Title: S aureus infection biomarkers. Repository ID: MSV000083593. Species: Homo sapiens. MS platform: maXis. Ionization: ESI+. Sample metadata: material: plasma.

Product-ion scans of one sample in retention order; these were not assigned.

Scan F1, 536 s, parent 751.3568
86.0972	4
133.0864	5
145.0672	7
147.0466	24
167.0586	3
177.1096	4
184.0717	100
185.0749	16
189.0931	6
195.0480	5
203.1770	8
213.1635	3
225.0412	3
239.0946	5
294.3124	3
361.2712	18
362.2781	3
751.3511	6

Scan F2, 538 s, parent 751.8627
91.0525	3
133.0858	5
145.0651	4
146.9830	6
147.0465	16
148.0508	4
177.1123	3
184.0725	100
185.0744	12
191.0712	3
193.0749	3
203.1787	5
225.0428	6
239.0883	3
299.0589	4
307.3066	3
361.2684	15
362.2735	5
392.3095	3
568.5095	3
571.4673	3
611.5394	4
751.8563	7

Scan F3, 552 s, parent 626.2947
133.0841	7
177.1126	9
199.0947	3
203.1803	3
274.9301	4
331.9450	3
416.9635	4
456.0074	4
477.9919	3
478.9918	5
540.0050	4
541.0112	10
542.0078	4
559.0314	4
622.0411	7
622.9360	5
623.0317	100
624.0335	41
626.2990	24

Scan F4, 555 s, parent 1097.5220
133.0838	1
145.0673	2
147.0463	11
148.0470	2
149.0454	2
159.0990	1
175.0954	1
177.1123	2
184.0737	1
188.1025	1
189.0917	2
191.0724	4
193.0713	1
194.0952	1
233.1198	1
235.0975	2
236.0983	1
239.0939	1
240.0941	1
279.1230	1
280.1208	1
299.0587	1
309.1916	1
355.0839	1
393.1881	1
762.6165	1
1095.5586	1
1097.5186	100

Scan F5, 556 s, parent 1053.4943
89.0580	1
99.0263	1
133.0842	2
147.0466	10
165.0550	1
167.0544	1
177.1116	1
188.1036	1
189.0851	1
190.0949	1
191.0723	4
192.0747	1
221.0739	1
235.0986	1
236.1053	1
239.0990	1
240.0957	1
301.0584	1
302.0527	1
355.0671	1
629.3583	1
1050.5717	1
1051.5428	1
1053.4930	100

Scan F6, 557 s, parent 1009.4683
133.0846	1
144.0770	1
145.0653	2
146.0656	1
147.0460	10
148.0480	1
149.0430	1
165.0560	2
177.1130	2
184.0713	1
188.1069	1
189.0901	1
191.0726	4
192.0760	1
193.0765	1
195.0490	1
233.1204	1
236.0945	1
239.0913	1
240.0947	1
276.1456	1
279.1259	1
405.9041	1
481.2542	1
585.3190	1
619.4935	1
1007.5271	1
1009.4684	100

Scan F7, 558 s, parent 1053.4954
89.0583	4
119.0112	2
133.0744	2
145.0721	4
147.0489	19
148.0519	2
177.1125	4
189.0904	4
191.0707	10
191.0970	2
193.0679	3
227.0363	2
235.0957	4
367.1735	3
482.2690	3
782.5589	2
967.9771	2
1053.4906	100

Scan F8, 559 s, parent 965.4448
133.0845	6
134.0904	1
144.0760	1
145.0648	2
147.0455	18
148.0487	3
165.0542	1
166.0905	1
177.1122	3
184.0716	1
189.0958	3
190.0934	2
191.0473	1
191.0730	10
195.0477	2
221.0626	2
221.1360	2
223.0668	1
225.0407	2
226.0484	1
233.1188	2
235.0963	2
279.1233	1
299.0568	2
541.3086	1
657.3760	2
789.4385	2
965.4440	100

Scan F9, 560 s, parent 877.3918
133.0854	2
145.0690	3
147.0457	10
148.0466	2
149.0443	1
165.0580	1
166.0891	1
169.0319	1
177.1125	2
184.0725	20
185.0780	1
188.0997	2
189.0938	2
191.0708	4
193.0693	1
195.0481	2
221.1364	1
225.0389	2
233.1206	1
236.1004	1
283.1719	1
299.0638	2
305.9767	2
355.0676	1
453.2549	1
525.2983	1
657.3800	1
877.3908	100

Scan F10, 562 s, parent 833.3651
147.0482	5
184.0722	100
185.0747	3
833.3636	47

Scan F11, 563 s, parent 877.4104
133.0849	11
144.0745	5
145.0654	10
147.0460	27
148.0491	6
165.0560	3
166.0865	5
177.1113	7
184.0727	63
185.0741	5
188.1039	9
189.0888	8
191.0713	16
193.0682	3
221.1382	5
225.0432	5
235.1082	3
251.0578	4
279.1273	4
283.1725	4
299.0612	3
305.9766	10
355.0660	3
375.2000	3
569.3132	3
613.3376	3
657.3600	3
877.4050	100

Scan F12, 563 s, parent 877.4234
86.0976	2
103.0177	3
115.0722	3
133.0849	8
144.0757	4
145.0679	9
147.0453	42
165.0569	3
166.0911	4
177.1093	5
184.0729	77
185.0756	8
186.0775	3
189.0953	9
191.0736	19
225.0391	6
237.0955	3
283.1723	4
299.0595	3
305.9781	10
359.0314	6
463.2505	3
507.2673	3
569.3160	4
657.3683	3
701.3799	4
833.4274	3
877.4111	100

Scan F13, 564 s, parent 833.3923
146.9809	3
147.0455	8
184.0721	100
185.0735	5

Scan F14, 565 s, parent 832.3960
133.0855	6
145.0695	3
146.9790	3
147.0462	19
184.0725	100
185.0747	5
189.0915	6
191.0724	7
832.3950	33

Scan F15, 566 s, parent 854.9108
89.0610	5
133.0850	19
144.0744	13
145.0677	15
147.0465	47
148.0467	11
166.0880	7
167.0557	9
175.1002	8
177.1132	18
184.0712	88
185.0771	9
188.0970	8
189.0947	11
191.0724	19
195.0499	11
221.0728	8
221.1373	6
225.0440	8
227.0219	9
235.1026	6
239.0936	5
299.0637	6
305.9811	30
355.0693	9
359.0267	5
569.3209	5
854.9087	100

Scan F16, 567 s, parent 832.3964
133.0848	4
145.0693	4
146.9814	3
147.0477	12
184.0723	100
185.0759	6
191.0702	4
225.0425	5
832.3946	40

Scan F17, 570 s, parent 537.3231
147.1164	8
253.0403	77
254.0439	11
256.2632	4
271.0504	5
282.2782	33
283.2818	4
299.3083	8
309.1041	100
310.1075	26
327.1163	5
365.1676	69
366.1722	20
383.1670	5
384.1789	3
421.2270	11
499.2673	11

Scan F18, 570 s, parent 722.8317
124.9975	4
133.0858	12
145.0672	6
147.0474	32
148.0540	3
151.1549	3
167.0557	7
177.1134	6
184.0725	100
185.0767	9
189.0928	8
191.0750	6
225.0383	6
233.1134	3
251.0648	3
299.0594	3
331.1765	3
364.2675	4
413.2274	4
437.2380	4
569.3160	3
666.4728	5
722.8279	38

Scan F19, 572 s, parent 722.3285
118.0715	3
133.0852	6
145.0671	6
147.0462	22
184.0707	100
185.0736	13
186.0769	4
189.0924	13
191.0730	8
225.0413	5
250.1512	3
361.2729	4
578.5184	5
666.4709	4
720.5319	3
722.3323	21

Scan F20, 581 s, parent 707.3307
133.0854	8
177.1120	5
184.0725	100
185.0751	12
707.3216	15

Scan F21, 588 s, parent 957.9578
133.0837	11
145.0686	7
147.0457	59
148.0451	7
161.1003	5
166.0878	7
177.1093	10
184.0720	25
188.1030	21
189.0885	11
191.0752	25
195.0460	6
221.1305	9
225.0409	10
227.0172	7
235.1028	14
279.1274	6
285.0075	5
299.0570	11
381.1930	5
437.2335	7
745.4183	7
789.4341	6
908.4881	7
954.4083	29
955.4106	35
956.4019	9
957.9627	100

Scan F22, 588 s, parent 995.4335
145.0672	5
147.0457	7
148.0496	1
149.0444	2
165.0610	3
177.1090	2
180.0989	1
189.0917	1
191.0720	8
191.1054	2
192.0851	2
195.0527	1
210.1193	1
222.1530	1
225.0460	2
226.0409	1
233.1197	2
236.1048	3
240.9570	1
241.0879	1
266.1699	2
301.0477	2
499.2922	1
913.4405	2
913.9085	2
914.0066	1
914.9364	1
995.4354	100

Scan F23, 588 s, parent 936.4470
133.0855	10
134.0924	4
147.0469	44
149.0470	4
167.0530	6
175.1021	5
177.0365	4
177.1058	7
189.0949	3
191.0716	26
193.0666	6
219.1270	3
233.1124	3
235.0983	5
251.0545	11
283.1713	5
295.0810	4
299.0663	6
305.9759	12
355.0587	3
357.0644	4
481.2509	3
503.1248	5
658.3006	3
701.3788	4
923.3866	3
934.4807	4
936.4391	100

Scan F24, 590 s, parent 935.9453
121.0302	7
133.0830	19
145.0671	8
146.0690	9
147.0444	58
148.0487	8
149.0403	7
166.0851	6
167.0543	7
177.1102	10
189.0945	14
190.0997	7
191.0724	32
195.0500	9
206.0542	6
221.0659	9
225.0378	6
240.0952	8
242.2456	6
251.0680	7
277.1464	7
279.1273	6
283.1716	10
305.9835	15
306.9752	11
437.2316	6
657.3705	6
935.9333	100

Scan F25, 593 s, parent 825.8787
133.0839	5
144.0768	3
145.0656	4
147.0456	19
149.0444	4
167.0553	4
177.1117	9
184.0716	25
188.1020	3
189.0885	5
191.0729	7
192.0767	3
195.0493	4
221.0693	2
225.0426	4
226.0500	3
233.1221	4
235.0936	3
251.0610	3
299.0595	5
355.0721	3
393.2049	3
437.2332	3
819.3741	3
822.3248	2
823.3689	3
824.3735	2
825.8743	100

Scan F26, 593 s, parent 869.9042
89.0631	4
133.0861	7
144.0767	8
145.0656	11
147.0466	35
148.0494	5
177.1092	9
189.0953	5
191.0732	12
195.0510	6
221.0799	3
221.1340	4
225.0369	4
226.0453	3
235.0983	7
279.1250	3
283.1703	3
299.0610	3
305.9740	3
306.9864	3
349.1850	3
375.1988	5
419.2197	3
569.3071	6
701.4177	3
866.3475	4
867.3459	3
869.9034	100

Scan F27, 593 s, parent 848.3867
133.0866	13
144.0742	4
145.0686	7
147.0460	27
166.0877	3
175.0607	3
177.0795	3
177.1100	3
184.0715	18
188.1084	4
189.0915	7
191.0714	12
195.0502	9
225.0383	10
226.0347	3
235.0966	4
236.1031	3
239.0798	3
249.0838	4
277.1421	3
299.0560	4
355.0637	4
437.2416	3
505.1115	3
525.2915	4
613.3412	4
657.3639	8
848.3909	100

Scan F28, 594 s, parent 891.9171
89.0629	4
103.0201	5
133.0854	13
144.0759	5
145.0659	9
147.0463	30
148.0487	6
166.0888	9
175.0903	5
177.1108	9
188.1031	4
189.0938	8
191.0705	11
192.0767	4
195.0482	4
221.1384	6
225.0432	9
235.0965	7
239.0952	5
264.2678	4
277.1442	4
283.1740	5
299.0633	7
355.0601	4
481.2646	4
569.3149	4
745.4142	4
891.9168	100

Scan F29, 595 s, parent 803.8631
133.0839	5
145.0645	9
146.9805	19
147.0467	38
148.0471	9
166.0931	6
170.0339	5
175.0952	11
177.1102	14
184.0421	6
184.0718	100
189.0928	10
191.0732	15
192.0758	6
195.0459	9
225.0422	15
226.0368	5
233.1155	7
284.9998	5
299.0554	6
375.2029	5
601.5145	6
621.4881	15
622.4830	8
623.4982	12
745.4797	14
747.4959	11
803.8597	86

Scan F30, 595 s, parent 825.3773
133.0851	15
145.0671	13
147.0464	43
165.0557	5
166.0900	4
177.0379	3
177.1113	5
184.0733	42
185.0799	3
188.1047	3
189.0924	9
191.0704	13
193.0671	4
195.0509	4
225.0435	7
233.1190	9
239.0938	6
249.0798	5
277.1469	4
285.0095	4
299.0572	4
391.2024	3
463.2330	3
481.2634	10
525.2846	4
821.3394	6
822.3387	5
825.3780	100

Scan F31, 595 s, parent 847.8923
89.0551	3
121.0287	4
133.0842	9
144.0777	3
145.0689	7
147.0465	27
148.0480	4
149.0448	6
167.0543	5
177.1117	7
184.0733	21
189.0925	5
191.0732	11
195.0500	6
221.0686	4
221.1437	3
225.0397	5
235.0935	3
239.0934	3
283.1744	4
283.9966	4
299.0601	3
359.0250	5
437.2432	4
507.2669	4
701.3861	3
819.3877	4
847.8887	100

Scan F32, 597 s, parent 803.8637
133.0852	8
145.0694	9
146.9807	19
147.0467	43
148.0467	7
149.0456	9
165.0566	5
167.0553	4
184.0725	95
185.0713	6
186.0757	5
189.0947	11
191.0741	17
221.0796	5
221.1417	5
225.0466	6
233.1211	5
235.0977	4
239.0970	6
283.1725	6
613.3315	5
621.4798	15
622.4774	5
623.4977	21
745.3628	6
745.4776	8
747.5001	12
803.8649	100

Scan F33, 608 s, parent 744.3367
95.0672	3
133.0879	4
146.9774	4
147.0504	3
177.1160	4
184.0721	100
239.0929	3
264.2630	3
413.2705	3
601.5314	3
603.5320	7
605.5535	5
744.3377	18

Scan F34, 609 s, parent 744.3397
90.0633	3
121.1001	3
133.0850	6
166.0916	3
177.1120	7
184.0722	100
185.0759	8
225.0501	5
603.5355	5
604.5333	3
605.5547	6
649.5104	3
744.3412	11

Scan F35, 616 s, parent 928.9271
89.0569	6
133.0848	12
145.0652	19
147.0176	6
147.0454	100
148.0474	10
167.0592	6
177.0359	7
177.1152	13
188.1008	9
189.0910	26
191.0730	55
195.0506	13
199.0947	7
221.0608	6
225.0425	20
227.0325	6
235.0972	7
239.0954	7
249.0700	8
250.0710	7
251.0578	12
281.0501	10
295.1117	7
299.0609	8
355.0599	9
463.2482	7
928.9193	23

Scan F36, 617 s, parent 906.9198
117.0942	4
133.0870	5
145.0668	33
147.0461	100
148.0477	9
165.0535	5
167.0568	7
168.0549	5
169.0603	4
177.1114	14
189.0926	5
191.0719	33
192.0733	5
193.0643	5
195.0504	14
223.0611	5
225.0399	9
227.0167	5
233.1210	5
234.1214	4
235.0939	7
251.0548	10
252.0473	4
253.0547	5
299.0580	10
355.0508	7
355.0769	7
906.9258	17

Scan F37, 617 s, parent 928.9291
133.0847	15
145.0667	23
147.0459	100
148.0507	9
165.0635	9
167.0526	7
177.0361	7
177.1097	14
178.0427	6
189.0937	34
190.0964	6
191.0746	50
192.0762	14
195.0496	17
221.0660	6
221.1406	11
225.0415	14
227.0447	7
235.1007	16
249.0800	14
282.0429	7
283.1739	6
299.0612	17
322.1770	6
355.0696	6
357.0658	8
745.4099	7
928.9393	23

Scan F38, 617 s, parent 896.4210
89.0597	8
133.0857	19
145.0679	31
147.0469	100
148.0511	15
165.0585	15
169.0362	6
177.1087	15
189.0925	48
191.0733	36
192.0757	8
193.0752	14
195.0503	21
221.1366	6
225.0422	22
235.0978	9
249.0818	5
251.0552	7
299.0560	9
355.0689	9
359.0217	6
365.1957	8
463.2544	5
525.2840	9
819.3616	5
849.3595	7
893.3480	26
894.3556	27

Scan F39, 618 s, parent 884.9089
133.0845	16
145.0671	18
147.0462	100
148.0477	20
159.1032	7
165.0587	14
167.0536	10
177.1043	17
189.0948	27
190.0958	14
191.0706	51
195.0490	10
196.0479	6
225.0344	15
233.1162	7
235.0994	7
239.0932	5
240.0946	5
249.0681	9
251.0577	6
283.2637	8
299.0568	10
331.1666	7
355.0728	6
359.0282	7
481.2400	7
613.3583	8
884.8980	58

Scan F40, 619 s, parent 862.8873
121.0344	5
133.0857	21
144.0769	8
145.0670	34
147.0459	73
148.0496	10
166.0903	6
167.0489	7
175.0949	8
188.1000	8
189.0935	10
191.0717	21
192.0684	6
195.0502	7
207.0279	6
210.1042	6
225.0418	11
227.0258	6
235.0977	8
239.0941	9
240.0903	6
283.1650	6
299.0593	6
359.0277	6
437.2332	6
507.2771	6
525.2934	7
862.8870	100

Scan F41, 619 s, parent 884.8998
133.0854	9
134.0923	7
145.0659	7
147.0456	40
148.0486	4
161.0996	6
167.0528	6
177.1168	6
188.1012	6
189.0927	8
191.0732	23
195.0501	6
210.1151	5
221.1373	5
225.0453	13
226.0450	4
249.0790	7
299.0594	6
309.1890	5
613.3398	5
657.3595	9
881.3770	5
881.4236	4
881.7585	9
882.0963	10
882.4104	10
883.3902	5
884.9008	100

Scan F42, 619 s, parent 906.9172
103.0167	6
133.0847	7
145.0643	17
147.0452	61
148.0454	7
165.0567	12
166.0913	5
167.0521	6
177.1101	15
188.1004	5
189.0938	12
191.0716	23
195.0465	11
221.1374	13
225.0411	8
235.0969	8
239.0912	5
283.1730	6
299.0561	8
305.9839	6
355.0691	8
437.2253	5
463.2591	6
569.3282	7
613.3285	8
657.3636	6
819.3817	5
906.9095	100

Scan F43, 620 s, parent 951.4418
89.0588	8
133.0849	27
134.0871	7
145.0669	9
147.0468	31
165.0576	6
166.0863	10
177.1093	12
189.0936	7
190.0944	9
191.0695	13
192.0706	9
195.0537	7
221.1342	7
225.0430	8
233.1175	6
235.0919	11
239.0946	9
295.0867	7
299.0559	11
355.0696	7
437.2332	8
481.2585	7
569.3094	9
613.3351	10
701.3882	6
833.4644	7
951.4417	100

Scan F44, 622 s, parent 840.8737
86.0957	4
90.0637	4
133.0856	11
144.0748	4
145.0695	8
146.9797	4
147.0471	30
149.0406	6
177.1109	6
189.0932	4
190.0910	8
191.0736	9
193.0674	6
225.0413	8
239.0947	9
299.0562	5
359.0274	4
723.4839	4
745.4520	4
837.3727	4
837.7466	10
838.0566	9
838.3901	17
838.7125	7
839.0546	7
840.8762	100

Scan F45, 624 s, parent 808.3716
133.0824	5
146.9812	15
147.0455	13
184.0724	100
185.0688	4
221.1384	4
283.1722	3
623.5035	4
624.5096	4
747.4918	8
748.5207	3
750.5331	3
805.3098	3
806.3045	4
806.5728	4

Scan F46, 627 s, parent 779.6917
124.9970	11
146.9781	15
147.0479	13
176.9938	5
184.0722	100
185.0758	5
225.0435	5
257.1491	5
573.4734	5
575.4830	7
597.4766	10
598.5013	6
613.4822	5
637.4565	5
663.4875	5
723.4985	6
776.8329	7
779.6830	7

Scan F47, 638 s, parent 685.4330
218.9937	3
685.4349	100

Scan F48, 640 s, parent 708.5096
184.0670	6
439.2036	16
440.2190	7
495.2630	100
496.2681	32
497.2802	6
551.3277	86
552.2701	5
552.3314	47
553.3357	7
607.3871	76
608.3918	32
609.4007	15
639.4918	9
663.4490	48
664.4582	31

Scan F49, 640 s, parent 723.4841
439.2014	11
495.2632	43
496.2692	16
551.3245	50
552.3282	17
607.3885	29
608.3906	16
663.4539	17
664.4525	8
685.4346	100
686.4309	18

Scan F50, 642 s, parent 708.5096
101.0407	3
184.0652	5
383.1336	3
439.1567	5
439.2021	18
440.2041	5
495.1943	4
495.2654	80
496.2649	26
551.3267	100
552.3307	31
553.3371	6
607.3904	74
608.4000	16
609.3926	7
663.4537	50
664.4543	21
665.4474	5

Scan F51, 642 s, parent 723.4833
439.1987	11
495.2638	41
496.2704	16
551.2510	4
551.3246	46
552.3281	17
553.3262	3
607.3900	33
608.3922	11
609.3906	5
663.4527	15
664.4583	10
665.4496	3
685.4329	100
686.4370	16

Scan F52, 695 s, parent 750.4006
184.0737	5
693.3294	4
695.3294	4
709.3798	100
710.3776	38
711.3746	66
712.3857	17
748.6097	3

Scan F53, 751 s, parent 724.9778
562.0100	5
582.0200	14
602.0255	10
603.0217	4
617.9279	3
619.9362	5
622.0318	6
637.9595	3
661.9550	4
665.9476	4
681.9561	20
683.9517	27
684.9578	4
685.9472	12
701.9611	100
702.9485	13
703.9579	41
704.9678	7
711.9609	16
712.9587	4
713.9423	9
724.9779	5
